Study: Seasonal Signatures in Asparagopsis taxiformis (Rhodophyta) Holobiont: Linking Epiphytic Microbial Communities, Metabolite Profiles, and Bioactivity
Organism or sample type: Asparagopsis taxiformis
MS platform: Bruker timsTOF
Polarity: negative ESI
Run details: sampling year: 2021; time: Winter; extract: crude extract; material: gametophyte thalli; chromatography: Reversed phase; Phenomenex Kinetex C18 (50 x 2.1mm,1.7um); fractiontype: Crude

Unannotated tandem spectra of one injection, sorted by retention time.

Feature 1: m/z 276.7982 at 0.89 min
strong (>30%): 126.905 276.799

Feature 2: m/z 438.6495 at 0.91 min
strong (>30%): 311.744 313.740
medium (5-30%): 126.905 438.650
weak (<5%): 436.649

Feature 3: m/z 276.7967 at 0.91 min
strong (>30%): 126.905 276.800

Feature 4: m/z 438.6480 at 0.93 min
strong (>30%): 126.905 311.745 438.651
medium (5-30%): 237.882 313.741
weak (<5%): 296.315

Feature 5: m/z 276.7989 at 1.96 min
strong (>30%): 126.905 276.800
weak (<5%): 174.841

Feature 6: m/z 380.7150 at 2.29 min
strong (>30%): 126.905
medium (5-30%): 380.715

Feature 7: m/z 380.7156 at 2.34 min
strong (>30%): 126.905
medium (5-30%): 380.713
weak (<5%): 359.887

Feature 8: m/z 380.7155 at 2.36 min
strong (>30%): 126.905
medium (5-30%): 380.714

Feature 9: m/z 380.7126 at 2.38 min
strong (>30%): 126.905
medium (5-30%): 380.715
weak (<5%): 228.191

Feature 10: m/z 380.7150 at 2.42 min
strong (>30%): 126.905
medium (5-30%): 380.716
weak (<5%): 261.953

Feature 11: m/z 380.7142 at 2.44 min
strong (>30%): 126.905
medium (5-30%): 380.712

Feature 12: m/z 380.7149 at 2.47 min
strong (>30%): 126.905
medium (5-30%): 380.712

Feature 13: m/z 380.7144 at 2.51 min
strong (>30%): 126.905
medium (5-30%): 380.716

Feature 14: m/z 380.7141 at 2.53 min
strong (>30%): 126.905
medium (5-30%): 380.714
weak (<5%): 254.809

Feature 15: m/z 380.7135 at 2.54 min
strong (>30%): 126.905
medium (5-30%): 380.715
weak (<5%): 276.803

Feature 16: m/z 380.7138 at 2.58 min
strong (>30%): 126.905
medium (5-30%): 380.714
weak (<5%): 345.127

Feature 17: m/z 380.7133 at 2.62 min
strong (>30%): 126.905
medium (5-30%): 380.714

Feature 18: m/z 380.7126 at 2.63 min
strong (>30%): 126.905
medium (5-30%): 380.714

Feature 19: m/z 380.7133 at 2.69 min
strong (>30%): 126.905
medium (5-30%): 380.713
weak (<5%): 288.748

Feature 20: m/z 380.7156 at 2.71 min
strong (>30%): 126.905
medium (5-30%): 380.714

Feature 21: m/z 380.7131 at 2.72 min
strong (>30%): 126.905
medium (5-30%): 380.715

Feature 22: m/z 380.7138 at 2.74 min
strong (>30%): 126.905
medium (5-30%): 380.714

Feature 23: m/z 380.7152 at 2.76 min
strong (>30%): 126.905
medium (5-30%): 380.714
weak (<5%): 222.260

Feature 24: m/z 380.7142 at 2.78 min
strong (>30%): 126.905
medium (5-30%): 380.715
weak (<5%): 253.809

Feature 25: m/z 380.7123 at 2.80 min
strong (>30%): 126.905
medium (5-30%): 380.714

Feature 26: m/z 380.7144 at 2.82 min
strong (>30%): 126.905
medium (5-30%): 380.714
weak (<5%): 108.846 119.604

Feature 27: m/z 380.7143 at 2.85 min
strong (>30%): 126.905
medium (5-30%): 380.714

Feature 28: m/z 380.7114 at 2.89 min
strong (>30%): 126.905
medium (5-30%): 380.714
weak (<5%): 218.514

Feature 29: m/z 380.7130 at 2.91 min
strong (>30%): 126.905
medium (5-30%): 380.715

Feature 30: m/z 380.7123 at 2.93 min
strong (>30%): 126.905
medium (5-30%): 380.715

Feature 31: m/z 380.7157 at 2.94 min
strong (>30%): 126.905
medium (5-30%): 380.714
weak (<5%): 253.812

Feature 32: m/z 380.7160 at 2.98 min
strong (>30%): 126.905
medium (5-30%): 380.713
weak (<5%): 295.672

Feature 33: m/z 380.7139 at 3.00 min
strong (>30%): 126.905
medium (5-30%): 380.714

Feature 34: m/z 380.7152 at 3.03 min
strong (>30%): 126.905
medium (5-30%): 380.715

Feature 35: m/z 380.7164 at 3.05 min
strong (>30%): 126.905
medium (5-30%): 380.715

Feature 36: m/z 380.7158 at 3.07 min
strong (>30%): 126.905
medium (5-30%): 380.714

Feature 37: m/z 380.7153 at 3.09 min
strong (>30%): 126.905
medium (5-30%): 380.715

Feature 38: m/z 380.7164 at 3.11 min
strong (>30%): 126.905
medium (5-30%): 380.714

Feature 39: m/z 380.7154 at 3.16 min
strong (>30%): 126.905
medium (5-30%): 380.715
weak (<5%): 101.877 124.879

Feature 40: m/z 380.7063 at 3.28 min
strong (>30%): 126.904
weak (<5%): 253.810 269.099

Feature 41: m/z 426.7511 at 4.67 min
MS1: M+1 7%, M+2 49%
strong (>30%): 126.904

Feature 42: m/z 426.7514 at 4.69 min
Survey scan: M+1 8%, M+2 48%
strong (>30%): 126.904

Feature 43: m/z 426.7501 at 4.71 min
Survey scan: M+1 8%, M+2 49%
strong (>30%): 126.906
medium (5-30%): 345.748

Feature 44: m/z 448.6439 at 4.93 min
strong (>30%): 126.906

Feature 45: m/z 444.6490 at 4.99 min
strong (>30%): 126.905

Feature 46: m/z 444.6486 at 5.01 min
strong (>30%): 126.906

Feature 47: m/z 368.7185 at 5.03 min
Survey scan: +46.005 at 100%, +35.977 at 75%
strong (>30%): 126.904 252.754 254.746

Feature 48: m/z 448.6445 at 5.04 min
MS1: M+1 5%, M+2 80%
strong (>30%): 126.905

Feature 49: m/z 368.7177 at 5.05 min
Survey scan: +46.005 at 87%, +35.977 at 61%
strong (>30%): 204.025 252.751 254.751

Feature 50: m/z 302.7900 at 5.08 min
strong (>30%): 230.803 232.799

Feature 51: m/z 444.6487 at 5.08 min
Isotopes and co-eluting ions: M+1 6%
strong (>30%): 126.905

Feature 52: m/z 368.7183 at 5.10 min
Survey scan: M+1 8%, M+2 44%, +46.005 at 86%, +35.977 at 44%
strong (>30%): 126.904

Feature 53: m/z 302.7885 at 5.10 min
strong (>30%): 230.805

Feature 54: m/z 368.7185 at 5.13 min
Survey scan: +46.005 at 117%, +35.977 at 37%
strong (>30%): 254.751

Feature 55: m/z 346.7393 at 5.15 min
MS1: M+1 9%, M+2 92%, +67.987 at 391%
strong (>30%): 126.906 268.015 274.753

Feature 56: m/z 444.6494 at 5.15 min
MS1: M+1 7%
strong (>30%): 126.905

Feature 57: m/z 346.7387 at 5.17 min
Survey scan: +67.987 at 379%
strong (>30%): 274.751
medium (5-30%): 126.905 276.749

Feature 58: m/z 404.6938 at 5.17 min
strong (>30%): 126.903 150.229 363.903

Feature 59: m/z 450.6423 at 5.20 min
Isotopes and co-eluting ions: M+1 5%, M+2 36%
strong (>30%): 126.905 288.790 330.737

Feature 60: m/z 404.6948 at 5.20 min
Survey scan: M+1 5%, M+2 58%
strong (>30%): 126.903 267.122 326.729

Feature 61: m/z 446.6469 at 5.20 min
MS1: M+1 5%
strong (>30%): 126.906

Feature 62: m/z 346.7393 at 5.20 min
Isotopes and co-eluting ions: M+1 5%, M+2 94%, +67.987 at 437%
strong (>30%): 126.906 274.754
medium (5-30%): 189.127

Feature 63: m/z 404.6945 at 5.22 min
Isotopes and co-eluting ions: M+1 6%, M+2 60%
strong (>30%): 126.905 160.842 238.754 261.060
